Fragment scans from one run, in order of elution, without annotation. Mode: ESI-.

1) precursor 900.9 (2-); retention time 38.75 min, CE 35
658.5 13.5
796.1 19.0
843.4 11.4
874.9 15.1
875.5 31.9
878.8 9.9
879.5 8.4
883.0 7.3
884.2 100.0
885.1 8.2

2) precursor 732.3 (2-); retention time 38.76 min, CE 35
306.2 21.0
609.3 39.7
659.1 29.5
701.5 100.0
710.4 18.7
713.4 19.2
714.5 53.3
723.4 28.0
1140.5 47.2
1174.6 20.4

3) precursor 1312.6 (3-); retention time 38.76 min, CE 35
1196.9 14.6
1222.7 16.7
1228.5 7.5
1284.1 5.6
1290.5 16.8
1292.5 6.4
1294.4 100.0
1296.1 11.6
1299.9 6.3
1300.5 7.0

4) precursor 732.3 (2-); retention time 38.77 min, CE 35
306.3 43.9
609.5 53.4
658.8 62.1
701.4 96.9
702.0 86.3
714.4 77.2
723.4 100.0
1140.5 57.4
1174.5 32.4
1192.5 32.6

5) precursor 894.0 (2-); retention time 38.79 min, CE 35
679.2 97.9
729.2 45.1
810.2 62.6
841.8 51.4
850.8 64.0
876.4 100.0
877.3 41.6
879.2 52.8
1441.7 62.7
1442.7 55.0

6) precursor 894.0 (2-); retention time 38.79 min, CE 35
679.0 86.3
729.2 43.0
810.3 73.9
850.8 44.4
863.3 51.1
870.2 45.0
876.4 100.0
879.2 63.5
1441.7 90.6
1442.7 43.8

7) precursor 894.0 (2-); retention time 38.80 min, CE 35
679.2 100.0
810.2 70.2
851.1 37.8
863.4 45.5
876.3 77.9
877.2 61.3
879.3 81.8
885.2 77.8
1441.7 57.6
1442.7 53.9

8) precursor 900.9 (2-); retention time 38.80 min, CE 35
658.6 16.7
779.1 14.3
796.2 22.5
870.3 13.3
875.3 42.1
876.1 26.3
879.2 18.6
880.0 13.1
883.9 68.3
884.6 100.0

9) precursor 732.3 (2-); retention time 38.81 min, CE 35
306.1 26.0
609.5 44.2
658.5 54.2
701.6 100.0
710.6 23.2
713.8 35.9
714.7 63.1
723.3 25.5
1140.5 47.4
1174.5 26.4

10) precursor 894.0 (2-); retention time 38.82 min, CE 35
679.2 100.0
809.9 38.2
841.8 33.8
863.3 45.3
876.4 76.3
877.0 30.3
879.3 47.8
885.1 35.5
1441.7 62.0
1442.7 54.2

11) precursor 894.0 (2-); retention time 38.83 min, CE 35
678.9 80.4
801.3 51.1
810.2 68.4
850.5 40.7
863.2 42.6
876.3 100.0
879.0 50.7
1344.7 39.1
1441.7 83.3
1442.7 58.0

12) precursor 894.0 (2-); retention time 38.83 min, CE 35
679.2 100.0
810.3 69.6
841.8 41.0
850.6 35.5
876.3 87.1
877.2 56.9
879.4 65.3
885.3 80.8
1441.7 67.6
1442.7 52.0

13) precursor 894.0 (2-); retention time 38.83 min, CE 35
679.3 71.7
680.0 42.4
810.6 79.2
842.2 57.2
851.2 65.9
876.8 100.0
877.6 54.2
879.7 77.2
885.6 98.9
1442.8 94.0

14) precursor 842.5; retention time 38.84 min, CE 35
468.5 2.8
596.4 6.8
692.4 2.9
727.5 4.6
789.6 4.2
806.6 11.5
807.6 54.9
820.0 1.4
824.5 100.0
825.6 15.3

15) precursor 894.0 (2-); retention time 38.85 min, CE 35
679.2 100.0
720.7 39.9
729.1 52.3
801.3 29.4
810.2 76.0
876.3 75.1
879.2 51.9
885.2 50.1
1441.7 64.1
1442.7 52.4

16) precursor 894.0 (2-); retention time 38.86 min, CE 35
679.0 79.0
729.2 48.7
810.1 73.7
850.7 40.9
870.2 44.4
876.3 100.0
879.0 52.5
1344.7 34.3
1441.7 71.8
1442.6 55.3

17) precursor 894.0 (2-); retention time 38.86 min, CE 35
679.1 100.0
729.2 41.8
810.3 71.9
850.8 41.0
876.4 74.1
877.2 56.8
879.7 40.6
885.3 76.4
1441.7 67.5
1442.7 59.5

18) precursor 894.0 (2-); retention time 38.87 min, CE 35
679.4 58.4
802.2 35.7
810.5 48.4
851.2 43.5
863.7 41.7
876.8 100.0
879.7 67.3
885.7 90.3
1442.7 78.2
1443.7 36.2

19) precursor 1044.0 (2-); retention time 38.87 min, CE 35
938.2 14.8
942.7 30.3
945.3 29.2
951.2 24.0
960.2 100.0
1013.2 20.5
1020.4 34.8
1022.2 53.8
1029.1 34.1
1965.3 41.0

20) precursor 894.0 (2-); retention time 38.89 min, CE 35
679.4 74.4
810.7 68.2
842.1 41.9
851.2 58.0
876.8 83.0
877.6 44.3
879.7 66.8
885.7 100.0
1442.7 63.9
1443.7 42.3

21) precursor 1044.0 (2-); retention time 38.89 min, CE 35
942.5 19.8
945.0 21.2
951.2 14.5
960.2 100.0
1007.2 9.8
1013.0 10.2
1020.2 21.3
1022.3 25.0
1026.3 24.7
1029.2 21.7

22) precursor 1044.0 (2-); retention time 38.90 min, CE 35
942.5 21.5
945.0 30.6
951.2 28.2
960.0 100.0
1013.2 22.8
1020.0 28.3
1022.0 40.2
1025.8 27.6
1026.6 19.4
1029.1 31.1

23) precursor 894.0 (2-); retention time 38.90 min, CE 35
679.8 79.4
811.1 71.8
842.7 40.8
851.5 47.7
864.2 40.1
877.7 100.0
880.0 48.4
886.1 80.8
1443.8 54.5
1444.7 37.4

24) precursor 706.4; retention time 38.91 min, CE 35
662.5 100.0
684.1 1.6
688.0 1.3
688.6 2.6
696.9 1.4

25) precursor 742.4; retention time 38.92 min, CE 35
510.3 6.9
627.4 4.6
645.6 2.6
665.3 1.6
682.4 1.4
689.4 15.4
700.6 1.6
707.4 100.0
724.5 90.9
725.5 24.5

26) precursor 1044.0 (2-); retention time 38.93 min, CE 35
942.7 28.6
945.2 20.4
951.7 13.9
960.2 100.0
1007.2 14.3
1013.3 15.5
1020.3 33.6
1022.2 36.8
1026.6 15.6
1029.2 32.1

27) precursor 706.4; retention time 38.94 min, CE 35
662.5 100.0
683.5 2.2
688.3 1.4

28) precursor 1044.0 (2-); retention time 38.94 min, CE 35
888.3 21.5
942.4 30.5
945.0 37.7
959.9 100.0
1012.9 25.3
1020.0 26.5
1022.1 48.4
1025.8 38.8
1028.9 27.8
1998.1 41.7

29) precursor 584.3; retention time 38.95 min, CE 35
239.2 4.5
306.3 4.3
326.2 31.2
417.3 2.6
435.4 5.3
437.3 54.1
453.4 20.3
455.4 9.7
548.4 10.0
566.4 100.0

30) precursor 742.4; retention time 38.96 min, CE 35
510.4 7.1
627.5 4.2
645.5 2.8
689.4 14.8
690.5 1.4
700.6 2.7
706.5 6.5
707.4 100.0
724.5 99.4
725.4 28.2

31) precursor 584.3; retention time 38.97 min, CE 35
239.1 6.2
306.2 3.6
324.3 3.1
326.2 32.7
435.3 5.1
437.3 55.5
453.4 15.7
455.4 9.7
548.5 11.3
566.3 100.0

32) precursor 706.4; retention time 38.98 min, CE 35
618.5 1.1
662.5 100.0
688.5 1.6

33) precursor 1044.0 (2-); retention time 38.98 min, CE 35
888.6 24.9
942.5 36.6
945.1 29.5
951.2 31.2
960.0 100.0
1013.2 30.8
1020.0 28.1
1022.0 40.0
1025.7 35.0
1029.1 27.2

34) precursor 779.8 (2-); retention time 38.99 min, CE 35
603.4 35.7
671.6 38.2
700.3 35.4
708.9 55.7
720.4 46.3
722.2 66.2
729.5 78.1
731.1 100.0
749.3 84.3
757.9 70.1

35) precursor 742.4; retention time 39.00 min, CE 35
510.5 6.9
627.5 5.7
645.5 4.3
682.6 1.4
689.4 15.7
700.5 2.7
706.3 3.7
707.5 100.0
724.5 97.7
725.4 24.1

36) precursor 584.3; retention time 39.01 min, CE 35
239.1 5.4
306.2 3.0
324.2 3.0
326.2 33.1
435.3 4.1
437.3 60.3
453.2 16.1
455.3 9.8
548.4 12.4
566.4 100.0

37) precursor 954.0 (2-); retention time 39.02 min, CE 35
686.4 4.1
804.5 10.2
805.4 4.0
807.3 4.7
821.4 3.7
856.1 5.7
896.6 22.1
905.3 100.0
988.5 6.3
1005.6 9.1

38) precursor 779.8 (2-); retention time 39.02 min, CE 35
671.5 41.9
680.4 24.6
700.2 41.3
708.9 76.9
720.4 46.6
722.2 82.3
729.6 50.9
731.1 100.0
749.4 66.3
757.9 79.4

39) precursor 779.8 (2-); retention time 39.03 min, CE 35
603.6 30.3
709.2 64.2
720.6 89.6
721.8 29.9
722.5 59.2
729.6 93.3
730.9 56.5
749.3 42.5
758.1 100.0
762.5 33.0

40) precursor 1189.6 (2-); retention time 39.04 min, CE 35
771.5 79.7
1086.3 29.1
1134.6 39.6
1168.9 45.9
1172.0 29.2
1172.7 31.7
1226.7 33.2
1492.8 30.6
1589.7 100.0
1590.7 60.4

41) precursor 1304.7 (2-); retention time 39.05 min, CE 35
1136.7 32.0
1173.8 28.8
1182.8 46.5
1238.3 98.3
1247.1 49.9
1247.7 43.8
1275.0 29.1
1281.0 40.5
1286.9 100.0
1289.8 30.2

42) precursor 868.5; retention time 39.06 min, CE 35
735.5 3.3
752.9 3.3
753.6 4.7
815.6 4.4
832.4 13.6
833.5 32.5
845.9 4.2
850.5 100.0
851.5 3.9
859.4 2.5

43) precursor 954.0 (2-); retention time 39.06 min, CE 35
804.4 14.3
856.0 7.0
895.9 11.4
896.5 16.3
905.1 100.0
922.6 11.0
931.4 5.8
935.4 13.0
988.6 5.2
1005.7 19.4

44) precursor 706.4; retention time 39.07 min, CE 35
662.5 100.0
663.5 37.6
688.7 1.8

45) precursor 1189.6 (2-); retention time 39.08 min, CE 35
771.5 72.3
1086.4 27.8
1134.6 32.9
1169.0 39.5
1172.0 20.3
1172.7 19.2
1226.7 29.9
1492.9 23.1
1589.8 100.0
1590.8 52.3

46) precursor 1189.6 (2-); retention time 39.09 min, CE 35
643.5 15.3
771.5 63.1
1086.2 13.4
1134.6 37.5
1168.7 32.6
1172.0 23.3
1226.6 26.3
1492.8 31.9
1589.7 100.0
1590.9 20.9

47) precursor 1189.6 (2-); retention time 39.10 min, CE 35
771.5 85.7
772.6 33.2
1086.4 33.6
1134.5 36.9
1168.8 41.9
1172.8 31.7
1226.7 33.6
1492.8 30.3
1589.8 100.0
1590.8 91.0

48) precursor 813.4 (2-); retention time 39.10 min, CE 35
645.4 6.4
646.1 6.0
677.2 18.8
725.5 9.8
726.2 6.2
790.2 21.2
798.7 100.0
852.7 8.9
1481.7 11.7
1482.8 5.7

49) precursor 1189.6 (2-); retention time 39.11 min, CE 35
771.5 68.1
772.5 52.5
1135.6 32.5
1169.3 52.0
1172.8 54.2
1226.7 23.2
1227.6 32.5
1589.9 53.2
1590.8 100.0
1591.8 64.8

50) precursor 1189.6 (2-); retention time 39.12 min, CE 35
771.5 81.5
772.5 22.1
1086.4 25.8
1134.6 31.2
1168.9 53.7
1172.5 33.4
1226.7 27.3
1492.8 30.5
1589.7 100.0
1590.8 70.4

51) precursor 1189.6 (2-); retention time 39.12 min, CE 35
643.6 13.8
771.5 58.6
1086.1 17.2
1134.5 33.2
1168.7 28.6
1172.3 20.0
1226.7 29.7
1492.8 23.4
1589.8 100.0
1590.8 15.5

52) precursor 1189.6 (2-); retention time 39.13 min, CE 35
771.5 100.0
772.5 33.9
1086.5 39.9
1134.6 33.2
1169.4 46.1
1172.5 44.4
1226.7 36.5
1589.8 97.6
1590.8 94.3
1591.8 28.2

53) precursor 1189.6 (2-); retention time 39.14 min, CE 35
771.5 59.6
772.5 41.0
1086.6 24.2
1135.6 24.3
1169.4 41.9
1172.8 42.7
1226.7 23.9
1589.9 51.5
1590.8 100.0
1591.8 45.1

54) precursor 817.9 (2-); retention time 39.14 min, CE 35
695.1 42.7
708.3 17.7
717.1 100.0
725.9 41.0
726.6 20.0
786.9 15.8
796.0 73.3
796.6 16.3
800.5 17.0
803.1 23.3

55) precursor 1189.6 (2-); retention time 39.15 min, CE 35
643.4 13.9
771.5 56.9
1086.1 17.5
1134.6 31.7
1168.8 31.4
1172.3 17.9
1226.7 31.5
1492.8 24.3
1589.8 100.0
1590.9 16.1

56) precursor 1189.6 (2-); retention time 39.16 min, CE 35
771.5 89.2
772.6 26.2
1134.6 33.1
1168.9 34.7
1172.9 29.6
1226.7 41.4
1492.8 23.2
1589.8 100.0
1590.8 75.3
1591.8 28.9

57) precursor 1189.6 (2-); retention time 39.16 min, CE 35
771.5 61.7
772.4 43.2
1135.6 26.7
1169.3 56.5
1172.5 25.1
1173.3 22.5
1227.6 27.4
1589.8 38.5
1590.8 100.0
1591.8 41.0

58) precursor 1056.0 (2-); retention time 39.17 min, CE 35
983.5 66.1
1023.0 14.7
1025.9 29.5
1032.1 100.0
1035.0 15.1
1038.2 99.9
1041.1 36.6
1110.5 34.7
1128.5 24.4
1995.2 52.1

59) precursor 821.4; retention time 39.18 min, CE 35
431.3 4.1
448.3 2.2
559.4 100.0
577.4 28.1
776.6 2.0
777.6 3.6
798.5 2.1
802.8 3.7
803.5 24.0
811.8 2.2

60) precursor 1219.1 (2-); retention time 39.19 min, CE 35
1128.3 16.3
1131.4 32.8
1133.1 31.0
1136.6 24.3
1182.3 16.9
1188.9 23.5
1189.5 22.4
1197.5 69.9
1201.2 100.0
1202.2 22.3

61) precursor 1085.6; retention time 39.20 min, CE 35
707.5 13.0
725.6 6.4
1025.5 4.4
1037.5 7.7
1043.7 7.9
1049.6 9.3
1050.6 4.2
1055.7 10.0
1067.5 100.0
1068.5 7.4

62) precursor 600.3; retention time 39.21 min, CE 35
224.0 2.6
323.3 4.5
340.3 8.7
468.3 100.0
469.4 3.0
486.4 3.1
565.3 3.6
566.4 2.6
582.3 28.9
583.4 22.4

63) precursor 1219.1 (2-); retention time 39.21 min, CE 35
1093.7 39.1
1139.7 19.8
1151.6 25.5
1174.2 12.0
1196.7 32.1
1197.7 15.0
1200.6 70.1
1201.2 36.3
1380.0 13.6
1972.7 100.0

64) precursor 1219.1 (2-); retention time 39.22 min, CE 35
770.5 13.9
972.8 11.5
1061.7 12.8
1146.7 12.0
1175.5 14.5
1189.4 16.4
1201.9 100.0
1205.0 13.6
1947.7 30.4
1948.8 28.1

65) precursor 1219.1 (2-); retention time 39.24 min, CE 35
1086.9 28.4
1105.2 25.6
1137.9 16.1
1164.2 25.8
1178.6 15.3
1187.8 50.6
1189.7 17.4
1197.3 33.2
1201.2 100.0
1202.0 24.8

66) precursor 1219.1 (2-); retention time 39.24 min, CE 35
1002.3 14.9
1088.8 31.4
1101.8 14.9
1174.5 28.1
1187.7 35.3
1192.1 21.3
1196.8 36.1
1200.6 100.0
1203.7 22.6
1206.7 19.4

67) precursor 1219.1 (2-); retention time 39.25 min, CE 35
1167.3 26.0
1184.4 26.9
1187.4 18.3
1188.5 68.0
1197.3 20.0
1198.3 24.3
1201.5 100.0
1202.2 58.1
1204.8 19.6
1336.4 18.3

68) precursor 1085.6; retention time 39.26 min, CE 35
707.5 12.3
725.6 5.8
1025.5 4.3
1037.7 5.2
1043.6 10.0
1049.5 10.7
1050.5 5.1
1055.6 8.9
1067.6 100.0
1068.6 4.3

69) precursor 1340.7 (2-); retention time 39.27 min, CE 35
993.7 23.4
1127.8 30.9
1136.6 22.9
1273.9 100.0
1282.6 56.8
1283.3 71.7
1316.4 54.0
1322.4 91.4
1325.4 43.4
1967.4 45.3

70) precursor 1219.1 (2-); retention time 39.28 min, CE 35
1061.4 13.1
1152.5 17.8
1165.6 16.3
1175.9 14.5
1179.5 13.4
1188.2 13.7
1189.2 20.2
1197.9 34.3
1200.8 39.7
1201.5 100.0

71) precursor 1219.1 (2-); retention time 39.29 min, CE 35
1066.7 17.2
1154.9 22.5
1175.7 17.9
1180.5 17.1
1189.0 100.0
1197.7 44.5
1201.4 62.9
1202.0 57.0
1202.7 23.6
1204.8 25.0

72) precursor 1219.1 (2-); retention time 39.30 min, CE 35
1019.2 13.8
1076.2 14.9
1152.4 17.5
1170.8 24.9
1178.4 22.0
1186.0 12.0
1196.6 65.5
1200.7 100.0
1201.5 14.1
1678.9 15.0

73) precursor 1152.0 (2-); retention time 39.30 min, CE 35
1044.3 45.8
1112.2 26.9
1121.0 51.4
1121.6 53.9
1125.5 25.5
1128.2 74.6
1130.2 56.9
1133.9 82.6
1134.7 100.0
1137.3 40.7

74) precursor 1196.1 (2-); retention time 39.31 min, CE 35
596.5 20.9
627.4 25.4
693.4 32.5
945.7 21.2
1003.2 18.5
1175.5 20.2
1698.9 100.0
1699.9 51.1
1795.8 39.7
1796.8 18.3

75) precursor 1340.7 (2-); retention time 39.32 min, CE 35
993.6 21.2
1127.9 24.3
1136.3 24.8
1273.8 75.5
1282.8 100.0
1310.3 26.6
1316.1 21.0
1316.8 26.7
1322.4 72.7
1323.2 18.5

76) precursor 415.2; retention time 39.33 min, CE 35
300.2 100.0
371.3 5.7
397.4 3.9

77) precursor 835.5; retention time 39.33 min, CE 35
773.5 4.1
791.5 100.0
803.8 1.6
812.8 2.6
816.8 5.7
817.4 2.8
825.5 1.7

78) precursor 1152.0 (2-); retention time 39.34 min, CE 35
1044.3 49.1
1112.3 47.2
1121.1 79.8
1121.7 53.4
1125.3 41.3
1128.2 85.4
1130.4 80.8
1133.9 100.0
1134.5 93.9
1137.3 64.5

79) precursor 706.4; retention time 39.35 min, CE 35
605.5 1.2
618.6 1.2
644.5 1.1
662.5 100.0
684.3 4.8
685.1 1.2
688.5 1.9

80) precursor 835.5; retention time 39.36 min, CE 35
773.5 3.7
791.5 100.0
804.4 1.6
812.9 1.5
816.3 1.1
817.1 3.7

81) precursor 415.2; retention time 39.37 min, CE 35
300.1 100.0
371.2 6.1
397.2 4.1

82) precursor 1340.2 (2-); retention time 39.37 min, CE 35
993.7 23.6
1127.7 30.4
1273.9 87.0
1282.9 100.0
1310.1 16.5
1316.4 37.2
1319.4 19.5
1322.0 26.2
1322.8 53.7
1325.6 32.3

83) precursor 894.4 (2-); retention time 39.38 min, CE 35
717.6 12.3
720.7 12.3
801.6 63.6
842.1 15.6
845.3 43.9
876.7 100.0
885.6 39.2
1344.7 15.6
1345.8 10.8
1442.6 24.6

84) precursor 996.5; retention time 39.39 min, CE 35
339.3 14.1
583.4 13.3
752.5 15.7
849.5 61.7
867.5 100.0
965.2 10.9
973.7 19.3
977.7 10.5
978.7 24.1
979.6 57.0

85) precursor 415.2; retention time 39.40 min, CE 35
300.1 100.0
371.4 5.2
397.3 6.4

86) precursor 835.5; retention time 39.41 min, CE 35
773.6 3.9
791.5 100.0
803.8 2.0
812.8 2.5
816.5 1.2
817.2 1.7

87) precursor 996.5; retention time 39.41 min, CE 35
339.3 12.6
583.4 16.0
752.6 16.6
849.5 58.6
867.6 100.0
964.8 14.0
973.5 13.2
974.3 9.6
978.4 27.9
979.5 65.8

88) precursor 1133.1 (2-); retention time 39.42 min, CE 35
723.5 21.6
1048.4 25.8
1059.9 21.2
1066.6 39.4
1068.8 100.0
1112.3 20.8
1115.6 38.9
1199.6 48.0
1200.6 19.0
1296.7 20.1

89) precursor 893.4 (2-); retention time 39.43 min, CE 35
717.7 49.4
801.6 45.8
823.2 17.6
830.3 23.3
836.4 18.6
845.3 100.0
872.3 28.5
876.7 73.1
879.2 20.8
885.4 26.9

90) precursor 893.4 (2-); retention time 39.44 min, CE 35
695.2 10.4
708.2 8.3
717.2 34.6
822.7 20.0
829.7 24.1
835.9 21.8
844.7 100.0
871.7 21.1
878.5 11.0
879.2 7.6

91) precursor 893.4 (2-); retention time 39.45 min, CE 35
708.1 11.6
717.1 50.1
822.7 34.0
829.7 45.5
835.7 30.4
844.5 100.0
845.1 45.5
871.7 26.6
878.4 16.2
1707.7 9.9

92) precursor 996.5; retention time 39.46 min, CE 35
339.2 13.1
583.5 16.1
752.4 16.8
849.5 76.4
867.5 100.0
973.5 15.8
974.2 20.3
978.1 15.3
978.9 23.5
979.6 61.3

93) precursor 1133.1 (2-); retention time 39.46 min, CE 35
723.6 21.2
1048.4 24.5
1066.5 40.6
1068.8 100.0
1112.5 24.0
1115.0 24.1
1115.8 20.7
1199.6 43.9
1200.6 24.6
1296.7 15.2

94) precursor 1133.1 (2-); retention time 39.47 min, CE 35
969.6 15.4
1048.6 17.3
1059.8 21.3
1066.5 44.7
1068.7 100.0
1114.4 22.7
1115.3 27.4
1199.6 49.3
1296.8 20.9
1410.8 16.8

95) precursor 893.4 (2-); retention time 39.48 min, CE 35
708.2 8.8
717.0 33.0
822.5 16.1
829.7 25.8
835.5 12.0
836.1 14.5
844.6 100.0
871.5 25.0
878.6 15.7
1707.7 8.4

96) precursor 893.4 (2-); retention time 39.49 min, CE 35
708.1 6.6
717.1 37.9
822.7 26.5
829.7 28.1
835.4 8.7
836.3 20.1
844.7 100.0
845.6 10.4
871.7 17.6
878.7 17.4

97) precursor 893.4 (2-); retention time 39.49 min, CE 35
717.2 39.2
822.7 18.4
829.7 24.4
835.8 20.7
836.7 9.7
844.7 100.0
845.5 21.5
871.4 14.5
872.1 17.0
878.7 17.0

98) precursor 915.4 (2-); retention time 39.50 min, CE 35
716.9 28.9
842.8 30.3
844.6 25.1
848.8 28.1
851.6 41.5
857.8 97.4
866.5 100.0
867.1 27.9
897.6 20.6
900.6 25.6

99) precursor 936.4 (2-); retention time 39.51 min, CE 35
658.5 14.8
862.1 6.9
879.2 9.1
905.3 9.4
906.0 8.0
910.7 41.1
914.7 21.4
918.8 12.9
919.7 100.0
920.5 7.6

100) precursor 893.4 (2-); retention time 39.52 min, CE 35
708.2 8.6
717.1 36.7
822.7 24.6
829.6 24.7
835.8 28.8
844.7 100.0
871.4 18.8
872.1 7.8
878.7 13.9
1707.8 6.7

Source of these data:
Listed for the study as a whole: food metagenome, blank sample
MS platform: LTQ-FT (Thermo Fisher Scientific)
This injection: food: Pork hum; organism: food metagenome
Title: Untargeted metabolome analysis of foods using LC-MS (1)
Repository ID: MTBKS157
